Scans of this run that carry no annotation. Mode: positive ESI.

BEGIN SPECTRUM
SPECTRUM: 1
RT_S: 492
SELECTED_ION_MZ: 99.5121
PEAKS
98.006 43.5
97.009 100.0
96.986 9.8
92.948 7.7
89.002 24.3
88.005 41.4
79.000 24.5
END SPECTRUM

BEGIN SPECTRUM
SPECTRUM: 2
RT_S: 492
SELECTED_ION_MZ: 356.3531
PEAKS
356.349 100.0
339.331 31.5
339.248 24.5
293.286 23.0
285.013 24.5
241.117 24.0
191.057 23.5
153.129 24.0
152.153 25.0
149.132 25.5
137.131 22.5
137.096 36.0
135.117 29.5
133.977 33.5
118.971 23.5
115.962 25.0
109.101 37.0
105.067 23.0
99.117 30.5
97.100 55.5
81.068 42.5
77.005 46.5
END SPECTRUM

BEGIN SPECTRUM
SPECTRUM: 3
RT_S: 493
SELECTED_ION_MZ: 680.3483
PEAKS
677.510 8.8
677.464 10.0
643.293 28.4
623.323 8.3
622.318 30.3
621.312 100.0
565.250 39.1
509.188 17.6
453.124 13.2
366.141 6.8
365.134 23.6
337.102 14.7
335.178 16.4
297.123 6.0
279.112 17.0
271.207 12.4
241.058 7.8
223.053 38.3
205.043 9.8
147.118 5.9
141.070 7.6
129.010 5.9
END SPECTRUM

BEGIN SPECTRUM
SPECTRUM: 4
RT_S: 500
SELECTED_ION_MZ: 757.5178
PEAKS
757.522 100.0
755.595 2.1
679.465 4.5
642.933 1.8
621.421 2.1
505.324 1.8
429.373 4.0
324.703 1.8
300.296 2.1
186.124 2.5
184.070 4.5
175.130 2.5
165.087 2.0
157.103 1.8
150.142 2.1
149.057 1.9
145.132 1.9
133.101 1.8
117.089 2.8
108.085 2.7
95.085 2.2
87.044 2.4
END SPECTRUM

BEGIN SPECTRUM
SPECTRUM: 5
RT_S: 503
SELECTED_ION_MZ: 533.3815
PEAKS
533.381 100.0
531.499 5.4
531.385 9.9
530.504 8.0
530.383 9.1
413.385 4.4
405.333 5.8
316.794 4.9
303.263 3.8
283.300 4.1
282.282 7.3
282.193 4.6
191.106 7.0
165.085 3.7
154.126 3.8
140.140 3.7
123.077 4.1
123.045 4.0
119.084 3.9
117.959 4.2
81.070 7.3
80.023 4.0
END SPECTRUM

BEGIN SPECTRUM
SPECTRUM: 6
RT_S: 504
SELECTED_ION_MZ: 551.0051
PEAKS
536.994 67.9
498.468 66.7
481.994 83.3
481.486 59.0
321.947 64.1
293.218 74.4
282.273 65.4
275.241 67.9
267.098 64.1
257.258 74.4
225.156 61.5
209.129 56.4
207.100 69.2
199.171 57.7
167.109 59.0
166.953 65.4
157.123 97.4
143.091 55.1
135.079 100.0
119.955 98.7
117.957 87.2
115.964 71.8
END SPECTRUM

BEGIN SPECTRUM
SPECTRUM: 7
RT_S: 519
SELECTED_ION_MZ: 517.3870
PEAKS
517.390 100.0
515.430 6.4
514.797 5.9
475.402 4.6
334.781 4.8
266.909 4.3
235.133 13.1
234.121 11.2
233.114 80.1
229.135 4.1
223.062 4.3
221.158 5.6
209.120 4.4
201.168 5.0
137.087 4.5
127.081 5.1
123.047 5.4
111.043 4.1
111.005 4.8
109.064 4.1
99.076 4.3
95.087 5.7
END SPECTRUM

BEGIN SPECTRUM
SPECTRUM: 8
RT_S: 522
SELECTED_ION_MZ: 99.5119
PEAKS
98.006 38.8
97.008 100.0
89.002 14.8
88.005 48.9
83.997 5.8
78.997 12.2
END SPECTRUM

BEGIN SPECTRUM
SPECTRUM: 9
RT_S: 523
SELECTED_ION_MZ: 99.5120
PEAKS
97.136 13.2
97.009 100.0
89.002 28.5
88.004 40.6
84.943 8.7
83.997 10.0
79.994 11.3
78.997 10.8
END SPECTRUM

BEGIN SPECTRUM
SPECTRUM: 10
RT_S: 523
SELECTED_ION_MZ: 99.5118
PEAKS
98.007 22.2
97.009 100.0
89.000 6.8
88.004 42.8
80.992 2.7
78.999 9.1
END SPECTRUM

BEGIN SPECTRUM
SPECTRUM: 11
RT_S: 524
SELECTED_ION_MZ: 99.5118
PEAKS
98.007 21.0
97.918 2.9
97.009 100.0
92.947 17.6
89.001 21.6
88.004 43.3
83.995 10.1
78.998 14.1
END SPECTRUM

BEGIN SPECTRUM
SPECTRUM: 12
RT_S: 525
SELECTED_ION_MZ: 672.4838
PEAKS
669.471 19.6
621.416 23.2
563.373 30.7
537.868 21.6
505.332 22.4
412.362 19.8
411.359 39.6
389.250 21.2
244.165 16.2
233.174 25.5
224.175 19.4
195.151 25.0
175.129 45.9
166.131 31.3
157.124 35.1
137.108 37.6
117.091 100.0
115.074 27.1
108.085 60.2
99.080 57.4
87.043 56.6
81.031 37.0
END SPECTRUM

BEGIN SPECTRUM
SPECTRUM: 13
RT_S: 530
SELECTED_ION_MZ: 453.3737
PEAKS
453.375 83.4
393.352 80.1
255.215 15.6
243.211 25.6
215.181 38.6
205.193 15.5
203.180 100.0
201.162 15.6
191.180 36.7
189.164 22.8
179.182 29.1
161.132 15.6
151.147 23.6
137.132 72.0
135.118 16.7
123.118 38.3
121.099 13.9
119.086 22.3
109.101 27.1
105.070 13.3
95.085 62.9
81.070 20.3
END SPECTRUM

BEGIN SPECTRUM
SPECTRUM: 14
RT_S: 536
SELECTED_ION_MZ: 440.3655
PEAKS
440.363 62.0
367.340 71.6
297.249 17.4
284.251 36.5
269.232 15.6
257.225 14.8
256.221 34.9
255.213 100.0
231.140 24.5
229.195 21.6
187.150 27.1
171.118 40.4
161.096 25.0
159.114 28.9
157.102 32.3
145.105 19.5
121.102 17.4
119.080 27.3
109.096 14.6
97.103 22.9
95.083 25.0
83.086 17.2
END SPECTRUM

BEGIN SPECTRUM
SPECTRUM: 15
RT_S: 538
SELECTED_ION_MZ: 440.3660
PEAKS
440.366 59.5
425.354 22.2
407.328 19.1
368.342 38.9
367.336 96.9
333.923 17.9
316.838 28.4
269.222 28.0
256.212 58.0
255.206 100.0
217.004 19.5
211.093 21.0
207.142 29.2
182.014 21.8
159.113 35.0
156.092 20.2
151.155 21.0
147.115 24.1
135.115 21.8
123.120 24.1
109.098 21.8
95.085 26.1
END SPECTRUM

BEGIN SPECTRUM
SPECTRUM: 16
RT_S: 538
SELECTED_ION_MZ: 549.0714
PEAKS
547.429 19.9
546.416 13.5
536.999 8.0
506.342 7.3
467.300 8.7
372.823 7.3
262.255 7.5
233.180 13.4
175.132 9.8
173.119 9.7
166.131 7.3
157.135 7.2
155.981 6.9
137.103 7.3
118.091 13.5
117.092 100.0
115.963 9.0
109.064 7.1
108.085 49.2
99.078 18.8
87.042 36.2
81.069 11.1
END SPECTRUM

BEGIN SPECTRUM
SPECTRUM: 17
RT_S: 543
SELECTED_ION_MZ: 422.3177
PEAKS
422.317 100.0
293.226 6.4
271.170 8.6
241.125 8.1
230.132 8.4
219.174 4.9
217.120 4.9
203.185 5.8
203.106 8.6
202.099 6.8
201.090 5.6
190.099 5.2
180.992 9.4
175.146 8.9
173.095 6.9
165.090 6.2
163.148 9.9
158.976 5.0
152.994 5.2
145.104 6.9
109.102 19.1
107.085 8.0
END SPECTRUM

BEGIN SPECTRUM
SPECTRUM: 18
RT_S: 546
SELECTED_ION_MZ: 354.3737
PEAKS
354.372 100.0
352.364 3.5
352.245 3.0
352.175 2.8
330.759 3.2
242.250 3.2
233.231 2.8
194.978 2.8
192.780 3.0
184.120 3.6
168.109 3.2
159.119 3.0
144.135 4.0
130.120 3.1
123.036 2.9
115.964 6.6
111.078 3.0
102.093 2.8
93.072 3.2
89.078 3.4
88.077 5.3
86.093 2.8
END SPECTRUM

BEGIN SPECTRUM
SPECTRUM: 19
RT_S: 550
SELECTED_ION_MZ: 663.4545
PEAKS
663.457 63.0
661.462 8.8
625.474 4.8
608.402 37.0
607.393 100.0
552.330 12.9
551.327 34.5
496.269 27.8
495.267 62.8
441.216 4.9
440.205 26.9
439.202 91.7
384.149 6.3
383.141 47.7
328.078 7.0
327.076 49.6
307.113 7.4
252.050 7.5
251.047 21.6
152.120 5.6
147.119 6.9
97.103 7.2
END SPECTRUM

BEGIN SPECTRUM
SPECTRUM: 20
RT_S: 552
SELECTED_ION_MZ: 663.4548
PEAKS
663.458 100.0
661.527 5.6
661.458 10.3
609.405 6.7
608.393 37.3
607.395 98.9
552.327 22.2
551.330 51.6
496.270 13.8
495.265 60.5
441.205 7.4
440.207 23.1
439.204 79.6
384.148 7.9
383.141 57.7
328.081 10.2
327.076 43.4
252.049 6.4
251.046 27.2
233.039 7.1
213.161 5.7
107.085 5.3
END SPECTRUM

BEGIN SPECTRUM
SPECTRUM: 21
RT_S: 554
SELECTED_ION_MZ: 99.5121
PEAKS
98.009 27.7
97.010 90.7
93.002 7.7
88.004 100.0
87.975 12.0
84.994 13.3
83.996 15.3
78.999 21.0
78.042 10.7
END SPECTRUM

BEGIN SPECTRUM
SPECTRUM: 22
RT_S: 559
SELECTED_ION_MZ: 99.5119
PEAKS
98.006 14.6
97.009 59.3
88.891 5.8
88.004 100.0
79.995 5.8
78.996 8.4
END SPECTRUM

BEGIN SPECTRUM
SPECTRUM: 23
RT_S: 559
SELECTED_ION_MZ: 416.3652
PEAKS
416.366 100.0
414.346 1.6
387.326 2.0
205.125 2.8
192.104 2.0
191.108 18.5
177.090 6.7
164.081 1.8
163.073 5.7
161.058 3.0
153.087 1.6
152.079 5.3
151.074 73.9
150.067 9.6
149.095 4.1
138.067 2.5
137.059 2.4
135.085 2.3
123.079 5.6
122.073 3.6
111.045 2.6
107.047 4.6
END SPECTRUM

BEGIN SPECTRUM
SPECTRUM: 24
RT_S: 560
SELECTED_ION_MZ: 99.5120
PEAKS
98.008 14.2
97.955 5.8
97.008 100.0
89.003 22.0
88.004 56.9
83.085 16.8
END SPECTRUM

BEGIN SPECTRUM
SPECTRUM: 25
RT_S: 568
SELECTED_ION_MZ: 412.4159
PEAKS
412.417 100.0
406.391 14.0
397.298 15.8
395.432 14.7
394.404 21.1
281.322 15.1
235.139 13.6
205.156 16.8
169.200 14.3
165.091 23.7
164.011 13.3
155.131 13.6
151.072 21.1
149.138 14.0
137.057 17.2
125.101 20.8
122.102 17.2
118.978 14.7
111.116 20.1
107.090 15.8
97.098 24.0
83.086 39.4
END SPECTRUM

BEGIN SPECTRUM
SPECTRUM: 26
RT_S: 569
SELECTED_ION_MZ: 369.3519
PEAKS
369.354 100.0
258.227 10.9
243.211 8.7
233.225 9.7
215.181 15.6
201.163 14.4
175.148 17.3
161.133 52.0
147.116 46.6
135.115 29.0
133.101 14.3
123.117 14.1
121.101 25.6
119.084 17.3
109.100 35.6
107.086 17.9
105.068 13.3
97.101 12.2
95.085 30.3
93.069 15.4
83.085 25.0
81.070 47.3
END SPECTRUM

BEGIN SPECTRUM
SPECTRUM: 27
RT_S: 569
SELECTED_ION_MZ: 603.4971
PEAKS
603.496 100.0
601.486 5.9
600.469 1.9
345.237 1.6
323.258 1.6
322.246 3.7
321.241 9.4
319.192 3.3
229.205 1.9
228.204 4.6
227.200 41.1
175.131 2.7
161.089 1.5
137.105 2.0
133.099 2.0
123.115 2.0
117.092 2.0
115.074 2.7
108.088 5.7
97.102 1.9
95.085 3.0
87.043 2.5
END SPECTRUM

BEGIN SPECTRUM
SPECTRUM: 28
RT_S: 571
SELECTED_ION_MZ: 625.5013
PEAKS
625.502 100.0
623.495 5.4
623.033 30.2
622.029 99.8
540.005 8.3
477.995 5.4
475.994 5.7
413.979 5.3
393.965 5.1
317.175 11.7
290.927 6.1
289.945 4.9
269.939 6.4
254.925 5.1
248.917 5.8
246.920 7.4
245.934 7.3
228.909 5.9
227.927 10.5
225.927 4.9
212.915 5.6
125.990 6.0
END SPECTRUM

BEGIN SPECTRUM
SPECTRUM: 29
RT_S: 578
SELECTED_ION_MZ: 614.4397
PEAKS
563.372 28.7
505.334 17.0
447.298 19.5
389.258 14.5
331.213 13.6
291.214 16.0
233.175 42.7
215.144 13.3
195.147 15.0
186.125 21.7
177.119 12.7
175.133 54.2
166.128 48.9
157.120 19.7
137.107 59.5
117.090 100.0
115.074 37.5
108.087 94.3
101.097 22.9
99.080 33.4
87.045 59.6
81.030 42.0
END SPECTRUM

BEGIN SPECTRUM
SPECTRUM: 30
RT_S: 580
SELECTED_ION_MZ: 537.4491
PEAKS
537.447 100.0
535.432 5.1
489.802 5.6
355.072 4.6
299.311 16.9
295.147 3.8
283.277 6.5
282.278 20.9
281.293 5.1
237.226 4.4
235.901 3.7
197.138 4.4
177.161 4.1
147.119 3.9
143.141 4.1
123.115 5.3
121.101 7.6
107.084 8.6
99.045 4.1
95.082 6.0
83.087 4.4
79.057 5.3
END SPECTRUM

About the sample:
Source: Homo sapiens
Mass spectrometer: maXis
Sample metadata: material: stool; recent antibiotic use: <1 month; extract: ethanol extraction
Title: CMI - UVA Fecal Metabolomics 10.11.2018
